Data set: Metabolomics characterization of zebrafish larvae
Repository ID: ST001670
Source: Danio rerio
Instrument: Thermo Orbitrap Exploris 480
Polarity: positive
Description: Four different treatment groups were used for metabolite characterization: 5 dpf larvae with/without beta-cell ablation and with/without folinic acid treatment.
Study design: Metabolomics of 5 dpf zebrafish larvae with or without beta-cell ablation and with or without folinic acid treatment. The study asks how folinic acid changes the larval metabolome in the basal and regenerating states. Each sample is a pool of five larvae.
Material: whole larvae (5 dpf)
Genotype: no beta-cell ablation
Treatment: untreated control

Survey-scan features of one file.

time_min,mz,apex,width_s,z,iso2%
7.50,638.206,1.3e6,4,-,-
7.50,205.082,1.2e6,3,1,-
7.53,132.077,4.3e7,5,1,1
7.54,94.062,1.2e7,4,-,-
7.54,175.108,6.2e6,5,1,-
7.54,263.146,4.6e6,3,1,-
7.54,277.139,1.9e6,3,1,-
7.54,888.070,1.6e6,3,-,-
7.54,887.992,1.4e6,3,-,-
7.54,888.147,1.2e6,5,-,-
7.54,133.074,1.1e6,4,-,-
7.54,888.224,1.0e6,3,-,-
7.54,273.048,1.0e6,5,1,-
7.54,483.992,9.7e5,5,1,-
7.54,888.301,9.6e5,3,-,-
7.54,887.916,8.4e5,3,-,-
7.54,155.081,8.3e5,5,1,-
7.55,162.112,5.7e7,6,1,-
7.55,169.106,5.0e6,4,-,-
7.57,90.055,6.1e6,2,-,-
7.57,120.065,8.4e5,3,-,-
7.57,118.061,7.4e5,3,-,-
7.58,523.998,1.8e6,3,1,3
7.59,245.113,5.2e7,5,1,1
7.59,289.139,1.4e7,5,1,2
7.59,81.045,9.8e5,10,-,-
7.61,124.087,1.9e6,3,-,-
7.63,229.155,2.5e6,3,1,-
7.63,118.086,7.4e5,3,-,-
7.64,258.110,6.0e7,3,1,1
7.64,104.071,1.7e7,4,1,-
7.64,120.066,6.0e6,3,1,-
7.64,184.125,4.7e6,3,-,-
7.64,76.039,3.9e6,4,1,-
7.64,142.026,2.9e6,4,1,-
7.64,87.044,2.3e6,3,1,-
7.64,86.060,2.2e6,3,1,-
7.64,182.110,1.6e6,3,-,-
7.64,125.076,7.7e5,5,-,-
7.64,191.103,7.3e5,3,1,-
7.65,147.076,8.8e6,2,-,-
7.70,166.053,8.3e5,8,1,-
7.71,147.076,7.7e7,4,1,1
7.71,130.050,1.7e7,6,1,1
7.71,154.087,6.9e6,6,-,-
7.71,84.044,2.1e6,4,1,-
7.71,334.118,1.7e6,4,1,-
7.71,427.095,1.1e6,4,1,-
7.71,136.064,1.1e6,5,-,-
7.71,101.071,7.8e5,7,-,-
7.71,106.050,7.4e5,2,-,-
7.72,184.073,5.3e7,8,1,1
7.72,216.063,3.7e6,5,1,1
7.72,241.155,2.1e6,5,1,-
7.73,98.071,9.2e6,3,1,-
7.73,124.087,3.2e6,3,-,-
7.73,367.139,2.0e6,5,1,3
7.74,146.118,9.5e6,5,1,-
7.74,190.144,3.1e6,12,1,-
7.74,206.055,7.3e5,8,1,-
7.75,446.138,1.5e6,6,1,3
7.75,257.154,1.1e6,5,-,-
7.77,81.045,9.5e5,15,-,-
7.78,106.050,1.0e7,5,1,-
7.78,261.108,1.3e6,4,1,-
7.79,160.133,1.1e7,4,1,-
7.79,176.103,3.1e6,5,1,-
7.79,204.134,2.7e6,15,1,1
7.79,508.003,1.6e6,12,1,-
7.79,159.076,1.2e6,5,1,-
7.80,278.112,1.5e6,6,-,-
7.80,344.134,7.9e5,5,1,-
7.82,133.061,5.0e6,7,1,-
7.84,147.022,1.5e6,7,1,5
7.84,159.088,1.1e6,6,1,3
7.89,98.071,4.0e6,14,-,-
7.89,147.022,1.3e6,3,-,-
7.90,85.076,7.1e5,9,-,-
7.92,229.118,8.7e5,8,1,-
7.94,156.077,9.3e6,4,-,-
7.94,124.087,1.4e6,6,-,-
7.98,372.190,7.3e5,5,-,-
7.99,156.077,1.2e7,23,1,-
7.99,276.155,7.5e5,5,1,-
8.00,85.076,7.7e5,4,1,-
8.01,288.203,7.6e5,9,1,-
8.04,262.140,1.0e6,6,1,1
8.08,104.107,2.6e7,6,-,-
8.13,124.087,1.8e6,3,-,-
8.18,104.107,4.4e7,8,1,-
8.18,105.110,2.3e6,12,1,-
8.21,247.111,3.5e6,8,-,-
8.21,223.075,2.8e6,8,1,5
8.25,200.120,6.8e6,7,-,-
8.25,199.117,7.4e5,7,-,-
8.28,98.071,3.1e6,6,1,-
8.28,124.087,1.3e6,6,1,-
8.37,120.102,1.1e6,3,-,-
8.45,120.102,3.1e6,5,1,-
8.48,102.091,1.4e6,10,-,-
8.57,244.214,5.6e6,9,1,-
8.57,243.211,1.1e6,9,-,-
8.59,104.107,8.8e5,13,-,-
8.65,122.081,2.9e6,8,1,-
8.72,139.132,1.0e7,9,-,-
8.74,138.129,1.1e6,9,-,-
8.78,85.076,8.5e5,20,-,-
8.90,85.076,8.6e5,11,-,-
9.03,122.924,7.1e5,2,-,-
9.05,119.925,7.5e5,3,-,-
9.06,212.852,1.1e6,7,-,-
9.06,174.896,8.2e5,6,-,-
9.08,122.925,7.8e6,3,-,-
9.08,94.930,3.4e6,5,-,-
9.12,234.917,1.1e8,5,1,22
9.12,332.894,8.8e7,5,1,29
9.12,318.879,2.4e7,5,1,27
9.12,430.871,2.3e7,4,1,36
9.12,626.825,1.8e7,7,1,-
9.12,528.848,1.8e7,5,1,58
9.12,220.902,1.5e7,5,1,22
9.12,176.875,9.7e6,7,-,-
9.12,416.856,6.9e6,3,1,36
9.12,612.810,6.4e6,9,1,52
9.12,514.833,5.8e6,5,1,55
9.12,724.803,3.8e6,5,1,65
9.12,304.863,2.8e6,5,1,27
9.12,336.890,2.7e6,5,1,5
9.12,822.779,2.5e6,7,-,-
9.12,290.884,2.3e6,6,1,34
9.12,710.787,2.1e6,5,1,68
9.12,178.873,2.0e6,7,-,-
9.12,630.824,2.0e6,7,-,-
9.12,238.913,1.8e6,5,1,-
9.12,532.845,1.8e6,8,1,9
9.12,372.829,1.5e6,6,-,-
9.12,824.778,1.5e6,3,1,-
9.12,414.897,1.5e6,3,-,-
9.12,434.867,1.3e6,5,1,-
9.12,808.763,1.2e6,3,-,-
9.12,598.795,1.2e6,3,1,-
9.12,500.817,1.0e6,9,-,-
9.12,180.966,8.7e5,7,-,-
9.12,810.762,8.6e5,5,1,40
9.12,512.874,8.5e5,3,-,-
9.12,402.840,8.2e5,9,-,-
9.12,728.800,7.9e5,7,-,-
9.12,666.760,7.7e5,3,1,57
9.12,616.808,7.6e5,7,-,-
9.12,470.806,7.5e5,4,-,-
9.12,610.852,7.4e5,10,-,-
9.12,123.920,7.1e5,6,-,-
9.13,136.940,7.4e7,6,1,15
9.13,122.925,8.3e6,3,1,13
9.13,119.925,2.4e6,5,-,-
9.15,98.071,6.6e6,3,-,-
9.15,124.087,2.9e6,3,-,-
9.20,628.825,9.3e6,9,1,-
9.20,531.850,1.2e6,3,-,-
9.20,234.905,9.1e5,5,-,-
9.20,764.737,8.0e5,5,-,-
9.23,98.071,4.5e6,4,1,-
9.23,109.917,7.1e5,5,-,-
9.24,136.940,5.0e7,5,-,-
9.24,138.938,7.3e6,5,-,-
9.24,212.852,1.1e6,12,-,-
9.27,122.925,4.4e6,6,-,-
9.29,94.930,3.0e6,10,-,-
9.31,98.071,2.4e6,6,-,-
9.33,138.938,3.0e6,3,-,-
9.38,316.920,3.1e6,6,1,-
9.38,120.966,1.1e6,3,-,-
9.38,302.905,1.0e6,5,1,22
9.39,218.943,5.7e6,6,1,15
9.39,160.901,2.0e6,4,1,14
9.39,398.923,8.3e5,5,1,20
9.39,204.928,7.2e5,6,-,-
9.41,144.927,1.4e6,3,-,-
9.41,286.931,1.1e6,5,1,16
9.42,300.946,4.0e6,6,1,13
9.42,382.950,1.8e6,5,1,11
9.42,464.953,1.1e6,5,1,15
9.43,284.972,1.2e7,10,-,-
9.43,202.969,8.0e6,11,1,7
9.43,120.966,1.8e6,12,1,8
9.43,242.962,1.0e6,11,1,-
9.43,128.953,9.7e5,3,-,-
9.43,308.934,9.0e5,12,-,-
9.43,188.954,7.1e5,12,-,-
9.45,98.071,3.1e6,7,-,-
9.46,270.957,2.9e6,10,1,7
9.46,352.960,1.0e6,10,1,7
9.47,268.998,3.0e7,9,1,-
9.47,104.992,2.5e7,5,-,-
9.47,351.002,8.3e6,9,1,2
9.47,254.983,7.2e6,9,-,-
9.47,433.005,5.9e6,7,1,-
9.47,366.975,4.4e6,9,1,-
9.47,515.008,3.4e6,7,1,-
9.47,448.979,2.8e6,9,1,7
